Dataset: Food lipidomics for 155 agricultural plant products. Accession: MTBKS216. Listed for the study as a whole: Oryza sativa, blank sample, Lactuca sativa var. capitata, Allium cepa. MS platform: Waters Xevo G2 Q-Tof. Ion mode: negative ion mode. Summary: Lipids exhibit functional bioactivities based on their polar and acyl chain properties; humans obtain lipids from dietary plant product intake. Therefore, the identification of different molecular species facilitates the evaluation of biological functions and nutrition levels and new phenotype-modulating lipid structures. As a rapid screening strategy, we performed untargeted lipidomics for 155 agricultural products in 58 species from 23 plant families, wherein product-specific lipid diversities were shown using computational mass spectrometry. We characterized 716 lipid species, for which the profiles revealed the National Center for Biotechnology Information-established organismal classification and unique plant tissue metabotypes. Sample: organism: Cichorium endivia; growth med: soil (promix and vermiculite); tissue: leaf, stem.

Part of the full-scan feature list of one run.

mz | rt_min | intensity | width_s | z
162.837 | 2.62 | 2.8e2 | 3 | -
548.207 | 2.62 | 2.8e2 | 5 | -
100.935 | 2.63 | 4.1e2 | 8 | -
882.455 | 2.64 | 4.3e2 | 3 | -
495.297 | 2.64 | 2.4e2 | 4 | -
805.512 | 2.64 | 4.3e2 | 10 | -
849.486 | 2.64 | 2.4e2 | 3 | -
322.713 | 2.64 | 2.2e2 | 6 | -
195.813 | 2.65 | 6.1e2 | 4 | -
199.803 | 2.66 | 5.7e2 | 8 | -
280.239 | 2.66 | 4.9e2 | 3 | -
255.821 | 2.66 | 3.0e2 | 3 | -
734.460 | 2.66 | 2.2e2 | 3 | -
100.933 | 2.67 | 6.6e2 | 15 | -
162.841 | 2.67 | 2.3e2 | 2 | -
158.974 | 2.68 | 4.0e2 | 10 | -
106.041 | 2.68 | 2.0e2 | 8 | -
697.479 | 2.68 | 2.7e2 | 3 | -
762.239 | 2.69 | 3.2e2 | 1 | -
637.379 | 2.69 | 2.3e2 | 1 | -
385.299 | 2.69 | 2.3e2 | 3 | -
715.436 | 2.69 | 1.6e2 | 2 | -
773.463 | 2.69 | 1.6e2 | 2 | -
695.464 | 2.70 | 4.6e2 | 10 | -
714.443 | 2.70 | 2.4e2 | 2 | -
763.271 | 2.70 | 1.9e2 | 2 | -
1004.549 | 2.70 | 3.9e2 | 1 | -
635.386 | 2.70 | 3.0e2 | 2 | -
990.561 | 2.70 | 2.7e2 | 2 | -
732.453 | 2.70 | 2.6e2 | 2 | -
952.583 | 2.70 | 6.1e2 | 2 | -
999.578 | 2.70 | 4.2e2 | 4 | -
144.880 | 2.70 | 3.7e2 | 2 | -
853.474 | 2.70 | 3.5e2 | 2 | -
762.256 | 2.70 | 2.1e2 | 3 | -
996.585 | 2.71 | 4.4e2 | 2 | -
850.508 | 2.71 | 3.1e2 | 1 | -
1066.580 | 2.71 | 3.0e2 | 1 | -
1016.579 | 2.71 | 1.7e2 | 3 | -
731.451 | 2.71 | 6.2e2 | 4 | -
1049.544 | 2.71 | 5.3e2 | 4 | -
257.819 | 2.71 | 3.6e2 | 2 | -
760.256 | 2.71 | 3.4e2 | 3 | -
1003.543 | 2.72 | 7.1e2 | 4 | -
158.979 | 2.72 | 2.6e2 | 2 | -
953.560 | 2.72 | 2.1e2 | 2 | -
636.402 | 2.72 | 1.5e2 | 4 | -
949.556 | 2.72 | 6.1e2 | 4 | 1
1015.604 | 2.72 | 4.6e2 | 2 | -
985.530 | 2.72 | 4.4e2 | 2 | -
1065.543 | 2.73 | 4.2e2 | 3 | -
839.470 | 2.73 | 2.6e2 | 3 | -
590.146 | 2.73 | 2.0e2 | 2 | -
130.040 | 2.73 | 1.5e2 | 3 | -
1030.558 | 2.73 | 4.5e2 | 1 | -
1005.545 | 2.73 | 4.0e2 | 3 | -
1000.572 | 2.73 | 2.8e2 | 3 | -
1015.584 | 2.73 | 2.4e2 | 2 | -
732.461 | 2.73 | 2.0e2 | 1 | -
322.710 | 2.74 | 2.8e2 | 2 | -
951.563 | 2.74 | 6.9e2 | 2 | 1
694.462 | 2.74 | 4.9e2 | 2 | -
672.461 | 2.74 | 2.5e2 | 2 | -
849.502 | 2.75 | 4.5e2 | 4 | -
829.480 | 2.75 | 4.5e2 | 2 | -
485.065 | 2.75 | 1.7e2 | 4 | -
219.846 | 2.75 | 5.9e2 | 4 | -
160.841 | 2.75 | 2.0e2 | 2 | -
327.295 | 2.76 | 6.2e2 | 4 | -
180.841 | 2.76 | 6.1e2 | 7 | -
428.312 | 2.76 | 4.5e2 | 2 | -
853.541 | 2.76 | 1.5e2 | 2 | -
144.878 | 2.77 | 3.2e2 | 2 | -
646.420 | 2.77 | 1.6e2 | 2 | -
693.451 | 2.77 | 3.6e2 | 6 | -
859.444 | 2.77 | 1.9e2 | 3 | -
830.489 | 2.78 | 2.6e2 | 2 | -
951.581 | 2.78 | 2.5e2 | 3 | -
257.823 | 2.78 | 2.4e2 | 3 | -
327.256 | 2.78 | 4.9e2 | 2 | -
773.460 | 2.78 | 2.9e2 | 2 | -
847.480 | 2.78 | 4.8e2 | 2 | -
755.446 | 2.78 | 4.3e2 | 2 | -
832.496 | 2.78 | 3.3e2 | 2 | -
839.534 | 2.78 | 2.7e2 | 1 | -
763.476 | 2.78 | 1.6e2 | 1 | -
757.475 | 2.79 | 7.0e2 | 2 | -
848.519 | 2.79 | 3.0e2 | 1 | -
610.382 | 2.79 | 1.6e2 | 2 | -
187.946 | 2.79 | 1.5e2 | 4 | -
829.485 | 2.80 | 3.9e2 | 2 | -
996.562 | 2.80 | 2.9e2 | 1 | -
858.446 | 2.80 | 4.1e2 | 3 | -
197.811 | 2.80 | 6.5e2 | 1 | -
221.844 | 2.80 | 5.6e2 | 5 | -
838.510 | 2.80 | 2.9e2 | 1 | -
697.494 | 2.80 | 2.2e2 | 2 | -
830.476 | 2.80 | 1.9e2 | 2 | -
160.841 | 2.80 | 1.5e2 | 2 | -
695.470 | 2.81 | 6.9e2 | 12 | -
